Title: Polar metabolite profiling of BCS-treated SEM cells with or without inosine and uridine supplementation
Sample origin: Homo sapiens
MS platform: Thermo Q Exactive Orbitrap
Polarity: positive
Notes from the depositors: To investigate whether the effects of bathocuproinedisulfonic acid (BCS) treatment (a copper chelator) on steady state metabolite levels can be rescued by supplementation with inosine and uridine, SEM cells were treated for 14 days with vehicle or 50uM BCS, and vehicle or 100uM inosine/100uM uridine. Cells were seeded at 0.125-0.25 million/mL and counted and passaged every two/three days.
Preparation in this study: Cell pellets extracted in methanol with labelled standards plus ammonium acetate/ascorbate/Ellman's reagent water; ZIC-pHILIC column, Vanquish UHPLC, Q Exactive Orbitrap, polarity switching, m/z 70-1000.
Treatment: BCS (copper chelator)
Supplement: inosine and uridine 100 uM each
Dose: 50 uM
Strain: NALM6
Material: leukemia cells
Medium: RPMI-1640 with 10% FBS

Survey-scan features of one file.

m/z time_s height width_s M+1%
305.109 580 9.9e4 8 -
182.045 580 8.6e4 9 -
246.061 581 2.9e5 34 -
357.055 581 2.0e5 9 -
142.948 581 1.2e5 21 -
303.068 581 1.0e5 23 -
265.111 581 7.1e4 12 -
184.066 582 4.1e5 34 -
721.506 582 2.8e5 193 -
227.183 582 2.3e5 261 -
668.124 582 1.6e5 14 -
155.045 583 2.2e5 132 -
492.008 583 1.3e5 15 -
141.066 583 7.9e4 8 -
244.190 584 9.1e5 288 -
442.118 584 1.8e5 79 -
152.071 584 9.3e4 9 -
175.148 584 8.2e4 21 -
478.082 586 3.4e5 26 -
312.092 586 3.2e5 37 -
598.000 586 2.9e5 36 -
219.057 586 1.7e5 99 -
265.103 586 9.2e4 15 -
222.112 586 8.8e4 10 -
314.146 586 8.6e4 8 -
844.434 586 8.2e4 15 -
667.121 587 4.3e5 17 -
442.100 587 2.0e5 21 -
408.113 587 1.6e5 45 -
247.042 587 1.5e5 27 -
280.066 587 1.1e5 20 -
183.029 587 8.7e4 30 -
403.118 587 8.6e4 10 -
478.062 588 1.7e5 9 -
128.143 588 1.1e5 195 -
261.037 588 9.7e4 12 -
304.161 588 8.4e4 8 -
315.174 588 8.4e4 17 -
188.128 588 8.1e4 21 -
140.034 589 1.1e5 76 -
212.085 589 8.9e4 146 -
300.038 589 8.3e4 12 -
121.069 589 8.2e4 10 -
322.295 589 7.6e4 9 -
158.154 590 6.6e5 228 -
324.058 590 4.8e5 13 -
317.047 590 4.6e5 17 -
319.063 590 4.2e5 59 -
369.053 590 3.1e5 12 -
389.130 590 1.4e5 9 -
428.384 590 1.3e5 30 -
482.405 590 1.3e5 168 -
245.027 590 1.1e5 7 -
458.307 590 9.3e4 26 -
95.060 590 8.5e4 15 -
333.021 590 8.0e4 12 -
256.227 590 6.4e4 8 -
239.066 591 9.3e5 8 -
273.037 591 9.2e5 21 -
447.067 591 8.2e5 13 12
277.103 591 8.0e5 7 -
347.072 591 6.9e5 19 -
303.082 591 5.2e5 7 -
249.108 591 4.7e5 8 -
164.103 591 2.7e5 7 -
405.113 591 2.3e5 23 -
216.087 591 1.8e5 9 -
112.050 591 1.4e5 19 -
387.103 591 1.4e5 6 -
198.097 591 1.2e5 17 -
152.034 591 9.5e4 22 -
344.227 591 9.2e4 12 -
141.066 591 8.8e4 8 -
142.123 591 8.5e4 15 -
384.295 591 8.2e4 12 -
280.101 591 8.2e4 9 -
346.041 591 8.0e4 7 -
148.054 591 8.0e4 9 -
242.175 591 7.6e4 9 -
438.220 591 7.6e4 7 -
400.305 591 7.1e4 9 -
203.053 593 1.0e6 12 -
329.061 593 5.1e5 19 -
277.055 593 3.6e5 22 -
244.079 593 3.1e5 12 -
299.037 593 2.6e5 13 -
214.032 593 2.5e5 29 -
223.075 593 2.2e5 21 -
273.071 593 1.5e5 20 -
192.987 593 1.3e5 13 -
346.088 593 1.1e5 7 -
189.196 593 8.5e4 27 -
232.043 594 7.3e5 22 -
318.081 594 3.9e5 16 -
230.027 594 1.9e5 24 -
373.075 594 8.1e4 19 -
397.165 594 7.2e4 9 -
444.379 595 4.8e5 327 29
345.042 595 3.3e5 15 -
313.029 595 2.6e5 19 -
237.196 595 8.3e4 23 -
134.064 595 8.2e4 12 -
219.005 595 7.9e4 7 -
276.155 596 1.0e5 6 -
243.061 596 9.8e4 12 -
463.071 596 7.3e4 10 -
184.067 597 2.5e5 22 -
281.026 597 1.4e5 8 -
431.079 597 1.1e5 23 -
518.257 597 1.0e5 22 -
360.139 597 9.1e4 13 -
102.128 598 5.5e5 154 -
489.085 598 2.5e5 24 -
341.090 598 1.2e5 22 -
327.032 598 1.0e5 17 -
205.082 600 3.3e5 14 -
363.032 600 2.7e5 13 -
200.055 600 2.3e5 19 -
164.085 600 1.1e5 19 -
163.112 600 9.0e4 14 -
401.070 600 7.8e4 23 -
812.612 600 7.4e4 8 -
393.102 601 5.6e5 21 22
386.092 601 3.0e5 20 -
274.055 601 2.4e5 21 -
403.084 601 1.9e5 68 -
228.050 601 1.4e5 53 -
444.134 601 1.3e5 58 -
297.021 601 1.2e5 10 -
130.123 601 1.0e5 17 -
433.331 601 7.8e4 28 -
344.227 601 7.6e4 8 -
407.081 601 7.6e4 12 -
305.050 602 8.3e5 23 16
348.055 602 5.3e5 14 -
252.993 602 3.9e5 16 -
249.060 602 3.9e5 17 -
227.055 602 3.5e5 14 -
171.005 602 2.6e5 23 -
271.044 602 2.2e5 19 -
182.045 602 1.8e5 26 -
452.103 602 1.6e5 38 -
172.024 602 1.5e5 80 -
424.108 602 1.2e5 36 -
123.080 602 9.3e4 92 -
189.039 602 9.2e4 8 -
157.013 602 8.7e4 14 -
209.044 602 8.4e4 19 -
291.047 602 8.2e4 7 -
165.018 602 7.2e4 8 -
259.044 603 6.3e5 15 -
484.129 603 2.0e5 49 -
469.000 603 1.5e5 12 -
411.113 603 1.3e5 23 -
169.013 603 1.1e5 8 -
91.054 603 1.1e5 163 -
155.107 603 8.2e4 33 -
241.033 603 8.0e4 8 -
275.087 604 1.1e6 5 -
340.087 604 9.6e5 24 -
304.066 604 9.5e5 13 12
249.108 604 9.3e5 5 -
289.054 604 8.1e5 24 -
276.071 604 7.3e5 9 -
206.066 604 6.9e5 5 -
213.087 604 6.6e5 5 -
242.066 604 5.1e5 5 -
195.076 604 4.8e5 6 -
214.071 604 4.5e5 5 -
185.092 604 4.0e5 5 -
334.076 604 3.8e5 14 -
258.061 604 3.7e5 20 -
366.065 604 3.5e5 26 -
339.103 604 3.4e5 5 -
368.082 604 3.0e5 21 -
306.082 604 2.2e5 23 -
196.060 604 2.1e5 19 -
286.055 604 2.1e5 20 -
332.061 604 1.9e5 14 -
349.087 604 1.7e5 16 -
390.063 604 1.5e5 52 -
320.060 604 1.4e5 22 -
390.102 604 1.3e5 43 -
313.066 604 1.3e5 20 -
168.066 604 1.3e5 45 -
224.055 604 1.3e5 10 -
482.996 604 1.2e5 16 -
139.039 604 1.2e5 12 -
448.119 604 1.1e5 24 -
150.112 604 9.5e4 39 -
72.044 604 8.7e4 9 -
212.055 604 8.5e4 7 -
152.071 604 8.2e4 23 -
240.050 604 8.0e4 14 -
350.071 605 5.5e5 26 17
243.050 605 2.2e5 23 -
167.034 605 2.1e5 16 -
446.022 605 1.6e5 9 -
458.022 605 1.6e5 12 -
225.039 605 1.5e5 20 -
